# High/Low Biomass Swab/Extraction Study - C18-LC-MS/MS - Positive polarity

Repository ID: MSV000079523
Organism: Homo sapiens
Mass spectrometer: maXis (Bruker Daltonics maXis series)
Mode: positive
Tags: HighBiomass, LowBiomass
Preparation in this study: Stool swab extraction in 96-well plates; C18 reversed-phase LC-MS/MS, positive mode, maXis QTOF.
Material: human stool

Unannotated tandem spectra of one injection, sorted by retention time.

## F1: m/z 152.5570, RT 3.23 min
97.103 68
108.965 42
111.967 52
112.033 100
118.968 57
129.037 73
131.830 42
131.873 39
131.908 16
132.056 86
135.004 77
136.080 41
139.006 60
139.030 73
142.998 33
149.031 59

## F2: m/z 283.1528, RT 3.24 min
137.095 26
154.127 27
163.081 28
167.111 27
183.104 41
201.095 26
201.131 24
208.083 26
208.133 33
214.113 38
217.085 26
233.914 25
241.109 28
245.070 59
261.038 64
264.081 25
266.143 44
283.150 100

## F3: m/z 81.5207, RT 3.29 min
79.018 100
79.661 10

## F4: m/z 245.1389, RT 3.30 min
135.119 52
139.128 31
144.001 30
145.117 48
149.099 30
160.105 38
172.101 35
178.045 29
186.111 53
187.141 30
198.190 35
199.134 36
209.119 59
222.021 33
224.107 39
225.105 34
227.126 30
245.141 100

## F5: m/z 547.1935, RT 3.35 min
105.035 4
181.054 5
203.081 5
211.063 5
233.080 17
234.075 5
272.975 4
285.057 5
294.768 4
303.056 4
307.160 5
309.129 4
335.186 7
337.106 100
337.167 5
338.107 17
339.104 10
375.152 4

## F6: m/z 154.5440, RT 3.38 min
95.049 10
95.085 16
100.990 19
105.035 100
107.041 10
109.101 81
109.125 15
109.961 13
111.078 19
113.964 11
117.005 10
119.003 15
124.052 12
134.985 10
143.035 15
145.016 44
148.030 12
152.042 22

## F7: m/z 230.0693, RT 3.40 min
105.034 68
106.040 64
109.102 69
111.044 50
115.005 40
133.102 60
135.117 47
149.057 73
150.064 100
160.993 63
163.031 43
166.033 41
177.127 42
195.139 76
197.047 41
211.079 78
213.147 53
230.070 100

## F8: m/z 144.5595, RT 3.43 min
84.959 100
97.993 82
98.059 73
98.105 59
105.037 67
108.093 55
109.021 87
109.102 46
115.043 21
121.962 45
122.020 68
124.046 78
125.095 47
125.988 54
126.098 44
127.104 78
131.958 36
136.057 85

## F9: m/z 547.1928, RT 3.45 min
151.037 4
233.078 21
233.118 9
238.157 5
263.074 4
271.031 4
273.038 4
302.091 5
337.106 100
337.202 4
338.107 18
373.133 4
388.190 4
419.696 5
424.664 5
455.129 4
500.496 4
541.041 4

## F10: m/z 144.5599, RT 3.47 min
84.960 86
85.061 42
93.036 48
97.029 63
97.991 56
98.981 54
100.028 37
101.029 60
104.007 77
109.104 47
115.043 60
122.020 33
122.045 100
125.110 88
125.988 39
131.960 82
133.127 16
139.004 34

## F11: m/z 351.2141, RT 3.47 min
109.064 9
123.082 9
203.958 8
205.047 10
211.063 9
220.127 11
235.091 8
248.086 10
256.085 10
260.035 9
263.322 10
299.102 12
309.129 9
314.098 9
327.080 9
333.207 15
349.192 11
351.213 100

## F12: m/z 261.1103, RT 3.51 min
81.072 12
105.031 12
137.909 14
161.931 10
181.050 12
186.112 10
204.071 12
204.174 15
204.930 10
216.239 11
221.045 11
222.105 10
227.167 24
241.133 12
250.104 11
253.109 10
254.111 11
261.114 100

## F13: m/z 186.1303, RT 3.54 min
75.024 36
84.962 33
89.040 32
93.021 45
95.084 32
116.966 35
123.974 40
126.961 33
143.963 37
144.000 54
145.104 37
152.124 36
153.025 38
154.053 33
163.113 98
164.118 35
176.069 46
186.130 100

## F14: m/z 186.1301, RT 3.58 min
95.053 36
97.992 28
99.062 31
111.118 30
121.100 42
134.053 29
136.085 27
139.076 27
143.129 36
143.998 31
149.096 29
151.008 29
157.133 26
162.002 28
163.115 100
170.056 26
176.029 30
186.128 44

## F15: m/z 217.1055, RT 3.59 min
74.876 30
105.033 100
139.072 26
142.061 36
157.065 27
159.063 38
159.098 29
160.985 36
172.095 30
183.100 32
185.129 28
186.041 40
193.051 34
195.049 29
199.078 34
201.072 30
207.093 30
217.103 93

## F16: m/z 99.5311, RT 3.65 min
77.996 60
79.018 42
84.958 11
88.025 67
90.021 63
97.028 100
97.992 77

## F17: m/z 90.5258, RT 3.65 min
76.500 20
76.516 58
78.353 19
79.020 70
80.039 99
81.558 30
84.336 13
88.025 100
88.528 61
90.524 56

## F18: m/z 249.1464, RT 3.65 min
99.048 33
116.077 33
120.993 35
143.103 34
165.097 34
174.918 32
180.094 38
195.095 35
202.128 30
205.087 27
213.084 32
213.110 30
222.096 33
229.069 28
236.115 28
237.124 27
238.117 27
249.150 100

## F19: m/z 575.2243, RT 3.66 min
258.064 28
261.072 26
261.116 34
263.113 28
317.097 26
325.996 33
337.106 53
338.108 35
343.167 30
365.136 100
366.139 76
370.120 24
382.038 24
404.193 24
418.463 29
466.133 24
472.862 24
554.021 25

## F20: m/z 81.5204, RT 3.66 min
79.016 100

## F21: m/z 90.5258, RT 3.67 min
76.520 44
79.018 72
80.034 15
88.022 100
88.526 57
88.775 14
90.524 43

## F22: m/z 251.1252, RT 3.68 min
97.967 59
134.999 68
153.094 53
173.012 51
175.042 69
185.121 55
191.114 66
192.091 100
193.096 52
197.119 51
205.107 55
205.141 49
207.056 51
211.110 59
229.079 55
232.111 59
241.109 52
251.123 95

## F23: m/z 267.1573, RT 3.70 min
96.087 13
145.098 16
165.122 14
165.997 14
174.963 14
182.082 20
186.003 15
186.112 23
192.075 17
216.104 13
236.146 14
237.268 14
244.092 14
245.123 16
247.066 14
251.164 14
252.066 14
267.156 100

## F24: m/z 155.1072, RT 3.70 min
93.071 44
95.088 31
96.093 44
99.082 52
105.030 49
106.031 42
108.089 34
109.099 64
113.060 42
113.960 42
133.047 56
137.095 76
141.034 45
143.034 42
143.072 53
143.089 45
147.989 64
155.104 100

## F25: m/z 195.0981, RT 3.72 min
92.055 29
95.049 25
105.029 21
106.040 24
149.128 17
155.054 25
160.984 10
166.982 18
170.967 24
171.064 25
173.106 32
178.088 19
178.983 7
185.031 20
185.078 30
186.112 22
190.090 26
195.102 100

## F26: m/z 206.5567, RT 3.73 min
84.962 24
100.987 17
105.033 100
125.988 17
135.001 19
139.069 36
149.101 19
150.064 22
160.992 16
174.041 26
179.001 19
194.951 22
195.042 18
196.021 17
197.010 19
199.002 17
203.059 25
204.060 22

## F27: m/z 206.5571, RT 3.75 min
95.088 57
105.032 100
121.100 44
143.074 39
143.997 49
150.971 38
160.992 50
161.083 34
162.998 49
164.992 35
166.831 40
171.118 35
173.064 35
175.036 41
187.096 42
190.963 40
192.094 54
193.007 64

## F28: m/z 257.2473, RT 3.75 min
99.040 52
105.032 46
111.081 60
121.067 47
148.095 44
150.998 48
153.089 50
163.076 98
172.954 48
187.976 46
195.106 57
210.177 48
212.091 60
212.196 53
213.076 89
235.087 48
239.155 54
257.249 100

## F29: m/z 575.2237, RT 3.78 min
149.057 24
235.023 24
238.928 23
258.164 26
261.114 85
262.125 23
285.000 25
329.678 23
331.171 24
337.103 84
365.135 100
386.473 26
419.741 29
469.217 24
488.019 32
566.927 24
572.199 27
572.241 24

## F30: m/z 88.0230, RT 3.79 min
79.019 100

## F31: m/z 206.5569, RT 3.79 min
85.033 63
93.069 51
105.035 100
116.069 75
133.858 69
136.057 57
145.074 53
147.115 49
149.091 58
153.984 55
155.034 57
160.992 45
166.962 80
183.989 48
195.045 57
195.071 59
196.085 49
204.060 60

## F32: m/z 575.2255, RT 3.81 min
83.052 34
125.059 35
129.075 36
143.103 40
177.907 33
243.135 33
258.093 33
265.139 31
286.169 42
309.157 31
337.102 100
338.104 32
365.135 83
392.251 32
402.148 36
420.670 32
517.609 33
535.644 40

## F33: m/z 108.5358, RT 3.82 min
78.000 53
96.011 23
98.512 41
106.519 100

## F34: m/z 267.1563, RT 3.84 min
130.087 19
131.930 24
143.086 24
154.161 19
175.110 24
181.037 18
183.100 19
186.113 18
191.111 32
216.064 24
223.054 18
225.129 18
238.059 19
239.155 20
241.183 18
249.164 20
265.132 21
267.158 100

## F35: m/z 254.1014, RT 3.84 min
111.044 69
133.966 53
137.070 57
163.074 77
169.034 52
172.099 100
213.012 54
219.069 48
224.112 52
227.111 48
233.093 57
233.121 49
233.155 51
235.139 54
242.085 49
243.166 52
244.116 54
249.149 52

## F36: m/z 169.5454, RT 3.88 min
80.971 23
91.054 45
92.055 25
98.973 20
104.930 22
107.083 20
109.961 21
125.055 23
132.981 30
136.974 22
143.084 20
146.070 31
150.032 29
157.941 23
165.041 24
167.044 100
167.075 22
168.042 30

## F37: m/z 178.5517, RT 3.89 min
91.052 30
97.987 31
105.033 100
115.981 37
132.001 29
137.981 40
138.105 49
147.042 23
149.034 37
150.023 47
154.937 33
158.009 40
158.039 89
166.025 40
166.054 37
167.038 73
176.053 52
176.967 32

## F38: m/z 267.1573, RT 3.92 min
84.055 17
105.035 17
120.949 22
123.040 22
125.042 17
160.050 20
166.128 27
183.105 21
186.112 39
216.067 19
225.123 22
229.072 17
232.088 21
246.030 19
248.083 21
249.142 35
250.142 16
267.157 100

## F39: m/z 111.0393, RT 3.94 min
88.022 100
97.028 51
97.991 29
99.017 26
100.012 26
101.025 9
107.140 23

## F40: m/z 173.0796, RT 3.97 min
87.044 85
88.012 78
88.046 71
95.082 60
97.993 86
109.100 85
114.058 85
114.092 63
119.083 76
131.933 71
131.999 51
136.935 51
140.056 74
143.994 54
150.017 100
150.049 83
162.005 60
173.078 78

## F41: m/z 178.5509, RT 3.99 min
86.063 55
105.033 100
105.067 74
106.033 52
113.039 46
119.061 60
143.051 48
147.042 45
150.013 60
155.936 57
162.051 62
164.010 60
167.043 69
167.080 60
167.975 42
168.073 65
170.163 45
171.097 46

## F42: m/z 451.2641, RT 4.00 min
105.035 34
145.086 39
212.087 51
222.043 33
234.079 35
235.091 58
242.865 34
247.079 35
265.132 34
268.064 38
290.148 51
299.336 36
321.185 32
337.100 53
339.156 34
393.223 43
397.272 40
451.267 100

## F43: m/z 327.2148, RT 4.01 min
83.050 69
95.050 82
117.024 67
120.085 68
133.102 67
163.076 67
199.098 80
245.154 72
293.772 64
295.100 87
299.673 68
301.076 67
305.960 64
308.228 66
309.199 100
314.155 66
319.147 73
323.971 69

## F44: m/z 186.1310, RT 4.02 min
89.041 22
101.069 18
104.906 15
105.039 19
127.094 18
128.045 15
128.095 15
129.076 24
134.061 17
137.067 17
143.998 35
145.104 61
162.011 16
163.115 100
167.112 19
181.126 38
183.095 15
186.129 64

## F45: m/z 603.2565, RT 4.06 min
91.052 11
135.112 15
137.098 11
176.096 12
261.107 14
267.052 13
272.132 11
315.192 11
337.108 15
358.655 11
365.137 100
369.043 11
402.146 11
405.178 12
461.868 13
563.108 12
597.609 11
600.860 17

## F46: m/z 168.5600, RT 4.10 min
77.037 10
84.960 12
85.965 11
96.995 9
105.033 100
106.039 10
109.069 9
115.003 9
129.030 12
133.016 26
140.000 9
142.037 11
150.013 8
156.071 8
157.053 54
158.046 8
166.055 20
167.057 13

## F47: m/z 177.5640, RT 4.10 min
100.969 42
105.034 35
105.061 67
115.009 100
118.087 78
131.999 40
136.074 64
152.998 38
157.046 76
161.118 34
166.055 73
167.065 67
173.046 54
175.031 49
175.987 75

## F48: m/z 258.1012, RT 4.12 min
105.034 18
106.036 5
115.006 5
145.993 5
160.989 11
162.000 9
163.074 30
164.080 12
165.081 6
179.001 13
185.083 7
189.039 5
197.086 6
206.076 6
237.103 5
240.127 6
247.107 7
258.102 100

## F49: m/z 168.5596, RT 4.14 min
96.942 11
102.021 16
105.035 100
106.035 22
115.004 20
127.082 19
128.016 13
128.041 11
133.033 17
135.013 11
135.082 10
143.996 10
144.976 13
149.952 7
151.098 14
151.115 11
157.053 63
167.052 22

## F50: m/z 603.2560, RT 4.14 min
137.060 8
261.111 40
262.115 10
364.178 13
365.136 100
366.140 20
367.134 12
373.198 8
409.245 7
435.275 7
461.722 7
481.308 8
495.120 10
539.400 9
559.316 8
561.335 9
567.338 8
589.326 10

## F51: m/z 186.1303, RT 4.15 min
81.067 25
102.979 23
105.033 30
140.994 25
141.095 22
145.103 21
145.957 24
153.047 24
159.969 21
162.007 21
162.068 36
163.029 27
163.113 100
164.074 25
170.098 27
174.120 24
181.120 39
186.130 47

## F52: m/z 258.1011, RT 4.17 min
105.031 11
106.035 7
109.029 9
112.996 8
130.999 8
135.119 8
160.991 26
163.076 17
164.078 14
179.001 13
197.011 9
197.082 24
209.067 9
215.023 13
229.070 11
240.132 10
241.214 12
258.100 100

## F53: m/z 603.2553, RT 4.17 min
121.067 5
211.138 4
215.109 4
223.072 5
256.158 4
261.111 30
262.115 7
283.079 4
293.047 6
349.181 4
365.136 100
365.198 5
366.139 19
379.252 4
383.722 3
418.219 4
448.241 4
555.271 3

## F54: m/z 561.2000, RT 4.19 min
160.989 28
178.999 17
237.045 8
261.111 9
295.087 34
313.094 27
322.073 13
323.079 100
323.144 10
324.083 22
341.090 33
342.097 12
343.089 10
359.081 8
440.184 8
515.190 40
516.194 10
559.350 8

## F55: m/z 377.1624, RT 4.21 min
105.035 12
149.056 12
165.028 13
173.116 11
178.998 10
186.821 14
197.017 14
206.090 13
207.105 13
219.099 11
229.144 11
258.101 100
260.097 20
261.111 18
266.101 12
294.014 12
317.175 13
337.069 11

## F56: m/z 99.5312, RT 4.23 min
80.997 27
88.023 100
97.025 41
97.991 27

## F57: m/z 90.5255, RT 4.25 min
79.019 53
87.934 17
88.022 100

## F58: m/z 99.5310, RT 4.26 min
79.021 28
88.021 100
96.011 31
97.027 42

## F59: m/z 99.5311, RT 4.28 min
81.963 78
87.005 100
92.082 21

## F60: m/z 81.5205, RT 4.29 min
79.017 100
79.062 19
79.519 64
